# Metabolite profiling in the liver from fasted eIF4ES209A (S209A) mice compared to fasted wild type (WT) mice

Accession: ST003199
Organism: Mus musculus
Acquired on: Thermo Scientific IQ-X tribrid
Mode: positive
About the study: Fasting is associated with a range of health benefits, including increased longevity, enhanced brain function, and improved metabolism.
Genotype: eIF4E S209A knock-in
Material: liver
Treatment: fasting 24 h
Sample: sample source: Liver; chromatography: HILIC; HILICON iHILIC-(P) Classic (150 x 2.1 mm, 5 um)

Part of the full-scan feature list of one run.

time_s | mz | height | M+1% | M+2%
113 | 522.355 | 3.8e7 | 30 | -
114 | 520.340 | 9.3e7 | 27 | -
114 | 510.356 | 7.6e6 | 26 | 4
114 | 396.311 | 1.2e6 | 26 | -
115 | 496.340 | 4.2e8 | 27 | 5
115 | 372.311 | 2.3e6 | 26 | -
115 | 124.084 | 2.0e6 | - | -
115 | 110.185 | 1.1e6 | - | -
115 | 508.340 | 1.0e6 | 30 | -
115 | 478.329 | 7.3e5 | 41 | -
115 | 239.149 | 6.2e5 | - | -
117 | 991.672 | 4.9e7 | 53 | 16
117 | 518.324 | 5.2e6 | 28 | -
117 | 989.656 | 2.5e6 | 64 | -
117 | 124.087 | 2.1e6 | - | -
117 | 162.058 | 1.1e6 | - | -
117 | 110.188 | 7.8e5 | - | -
118 | 494.325 | 1.5e7 | 25 | -
118 | 482.361 | 2.3e6 | 25 | 7
118 | 370.296 | 1.7e6 | 22 | -
118 | 620.364 | 1.0e6 | 36 | -
118 | 444.369 | 7.4e5 | 37 | -
118 | 977.656 | 7.2e5 | 56 | -
120 | 482.324 | 5.2e6 | 26 | -
120 | 442.353 | 1.5e6 | 32 | -
120 | 195.123 | 8.8e5 | - | -
120 | 368.280 | 8.2e5 | 18 | -
120 | 104.070 | 7.6e5 | - | -
121 | 468.309 | 3.9e6 | 23 | 5
121 | 440.337 | 1.2e6 | 29 | -
121 | 343.296 | 7.3e5 | - | -
123 | 416.338 | 1.7e6 | 25 | -
123 | 344.280 | 1.5e6 | 24 | -
123 | 295.165 | 6.4e5 | 18 | -
124 | 149.074 | 1.5e6 | 7 | -
124 | 414.322 | 9.2e5 | 23 | -
124 | 342.264 | 9.0e5 | 20 | -
126 | 134.081 | 2.3e6 | 5 | -
126 | 130.086 | 2.0e6 | - | -
126 | 308.171 | 1.5e6 | 14 | -
126 | 606.349 | 1.1e6 | 32 | -
126 | 182.092 | 9.6e5 | - | -
126 | 512.335 | 6.9e5 | 26 | -
127 | 426.322 | 6.8e5 | 25 | -
127 | 342.155 | 6.6e5 | - | -
128 | 229.155 | 2.1e6 | 11 | -
128 | 316.249 | 1.7e6 | 19 | -
128 | 386.291 | 1.0e6 | - | -
128 | 151.097 | 8.8e5 | - | -
128 | 300.200 | 8.7e5 | - | -
128 | 388.307 | 8.5e5 | - | -
128 | 430.317 | 7.8e5 | 27 | -
128 | 302.215 | 7.1e5 | - | -
128 | 422.239 | 6.9e5 | - | -
128 | 161.092 | 6.4e5 | - | -
128 | 314.233 | 6.4e5 | - | -
130 | 274.184 | 2.7e6 | 14 | 4
130 | 304.158 | 1.5e6 | - | -
130 | 226.180 | 9.2e5 | 14 | -
130 | 294.155 | 7.4e5 | - | -
130 | 148.043 | 6.9e5 | - | -
130 | 592.333 | 6.6e5 | - | -
130 | 276.199 | 6.6e5 | 12 | -
131 | 288.217 | 1.3e6 | 15 | -
131 | 305.161 | 1.1e6 | 17 | -
133 | 247.167 | 6.3e6 | - | -
133 | 764.523 | 7.8e5 | 47 | 22
136 | 144.982 | 2.4e6 | - | -
136 | 233.915 | 1.3e6 | - | -
136 | 235.913 | 1.2e6 | - | -
136 | 292.139 | 6.3e5 | 15 | 8
139 | 120.066 | 1.4e6 | 4 | -
142 | 123.055 | 4.8e7 | - | -
144 | 146.980 | 9.8e5 | 6 | -
145 | 188.067 | 1.1e6 | 9 | -
145 | 123.049 | 8.5e5 | - | -
147 | 123.062 | 8.7e5 | - | -
148 | 123.055 | 2.6e8 | 0 | -
148 | 124.059 | 1.9e7 | 3 | -
148 | 298.097 | 1.2e7 | 11 | 4
148 | 80.049 | 6.7e5 | - | -
150 | 161.092 | 4.1e6 | 6 | -
150 | 144.066 | 1.3e6 | 7 | -
153 | 139.050 | 1.7e6 | 6 | -
156 | 153.066 | 8.6e6 | 6 | -
156 | 154.050 | 6.5e5 | 7 | -
157 | 146.027 | 2.4e6 | 5 | 4
157 | 147.076 | 1.0e6 | 5 | -
157 | 305.161 | 8.0e5 | 14 | -
159 | 233.113 | 6.9e5 | 10 | 27
160 | 168.066 | 2.6e6 | 8 | 2
160 | 219.134 | 1.3e6 | 9 | -
160 | 150.055 | 7.2e5 | 7 | -
160 | 170.093 | 7.0e5 | 7 | -
160 | 167.093 | 6.5e5 | 8 | -
162 | 124.087 | 1.4e6 | - | -
162 | 248.169 | 1.0e6 | 9 | 3
163 | 231.134 | 1.3e6 | 9 | -
163 | 169.061 | 8.6e5 | 7 | -
165 | 189.123 | 6.6e5 | 9 | -
168 | 260.186 | 4.1e6 | 13 | 1
170 | 250.094 | 5.3e7 | 11 | 1
171 | 461.182 | 1.4e6 | 19 | -
171 | 251.091 | 6.6e5 | - | -
171 | 260.161 | 6.3e5 | 11 | -
173 | 116.071 | 7.1e5 | 5 | -
180 | 134.027 | 4.4e6 | 4 | 4
180 | 266.124 | 9.2e5 | 10 | 2
184 | 172.097 | 6.6e5 | - | -
188 | 212.102 | 3.2e6 | 9 | -
188 | 217.119 | 2.1e6 | 9 | 2
188 | 190.108 | 2.0e6 | 8 | -
188 | 189.124 | 1.4e6 | 8 | -
193 | 246.170 | 9.2e6 | 10 | 1
193 | 302.197 | 8.2e5 | 17 | -
194 | 150.113 | 6.3e5 | 6 | -
197 | 241.204 | 6.4e5 | 6 | -
203 | 220.136 | 1.4e6 | 12 | 5
203 | 203.110 | 6.7e5 | 9 | 5
208 | 220.118 | 1.4e7 | 10 | 1
209 | 247.167 | 6.0e6 | - | -
209 | 124.087 | 1.9e6 | - | -
209 | 226.180 | 7.1e5 | 16 | -
209 | 165.114 | 6.9e5 | - | -
209 | 230.140 | 6.3e5 | - | -
211 | 234.077 | 6.3e5 | 9 | -
212 | 240.102 | 1.5e7 | 15 | 1
212 | 104.071 | 2.1e6 | 4 | -
212 | 203.103 | 1.2e6 | 9 | -
212 | 122.081 | 6.5e5 | - | -
215 | 251.078 | 3.5e6 | 11 | -
215 | 137.046 | 2.2e6 | 5 | -
216 | 171.077 | 4.1e6 | 7 | -
216 | 162.076 | 1.1e6 | 7 | -
216 | 180.033 | 9.1e5 | 6 | 6
218 | 124.087 | 1.7e6 | 6 | -
218 | 377.147 | 9.8e5 | 18 | -
218 | 134.118 | 6.7e5 | - | -
221 | 115.087 | 8.4e5 | 5 | -
225 | 136.062 | 3.8e6 | - | -
227 | 104.071 | 8.3e5 | - | -
228 | 232.155 | 4.8e7 | 12 | 1
228 | 268.091 | 1.0e6 | - | -
228 | 268.087 | 1.0e6 | - | -
228 | 194.085 | 6.5e5 | - | -
231 | 268.104 | 1.6e8 | 11 | 1
231 | 212.095 | 1.3e7 | - | -
231 | 479.193 | 3.8e6 | 19 | 4
231 | 214.091 | 6.4e5 | - | -
233 | 328.140 | 7.0e5 | 14 | -
234 | 136.062 | 1.9e7 | 5 | -
236 | 496.341 | 3.6e6 | 26 | -
236 | 758.570 | 2.3e6 | 45 | 16
236 | 806.570 | 2.1e6 | 53 | 23
236 | 782.570 | 1.3e6 | 45 | -
236 | 524.372 | 8.8e5 | 28 | -
237 | 141.066 | 1.3e7 | 6 | -
237 | 95.060 | 9.9e5 | 5 | -
240 | 114.066 | 3.0e7 | 4 | -
240 | 227.126 | 2.4e6 | 8 | -
243 | 758.570 | 2.3e6 | 45 | 16
243 | 806.570 | 1.9e6 | 50 | 24
243 | 782.570 | 1.3e6 | 44 | -
249 | 276.127 | 7.9e6 | 12 | 4
251 | 173.067 | 2.2e6 | 5 | -
251 | 271.093 | 1.2e6 | 11 | -
251 | 213.099 | 9.2e5 | - | -
252 | 496.341 | 2.8e6 | 25 | 5
252 | 328.140 | 2.0e6 | 16 | 2
252 | 104.071 | 1.8e6 | - | -
252 | 166.073 | 9.2e5 | 6 | -
252 | 381.188 | 7.1e5 | 15 | -
254 | 294.155 | 3.5e6 | 12 | 2
254 | 276.181 | 2.1e6 | 13 | -
254 | 427.140 | 9.5e5 | 18 | 3
255 | 234.077 | 1.2e6 | 7 | 4
257 | 276.145 | 7.0e5 | 13 | -
258 | 158.118 | 1.9e7 | 9 | -
264 | 260.150 | 1.7e6 | 13 | -
266 | 218.139 | 1.1e8 | 11 | 1
266 | 120.081 | 1.6e7 | 10 | -
266 | 806.570 | 1.5e6 | 48 | 20
266 | 758.570 | 1.3e6 | 49 | 16
266 | 496.341 | 1.3e6 | 22 | -
266 | 782.570 | 7.5e5 | 47 | -
266 | 137.048 | 6.9e5 | - | -
266 | 413.125 | 6.6e5 | 19 | -
267 | 166.086 | 7.1e7 | 11 | -
267 | 137.046 | 4.0e7 | 5 | -
267 | 302.125 | 2.8e6 | 13 | -
269 | 120.081 | 2.0e7 | 8 | -
269 | 187.108 | 8.5e5 | 10 | -
269 | 149.060 | 6.3e5 | 8 | -
272 | 282.119 | 7.0e5 | 13 | -
274 | 229.155 | 1.0e6 | 9 | -
275 | 171.113 | 2.9e6 | 8 | -
275 | 351.177 | 1.5e6 | 15 | 3
277 | 212.095 | 1.2e7 | 7 | 4
277 | 124.087 | 1.1e6 | - | -
277 | 264.108 | 1.1e6 | 10 | -
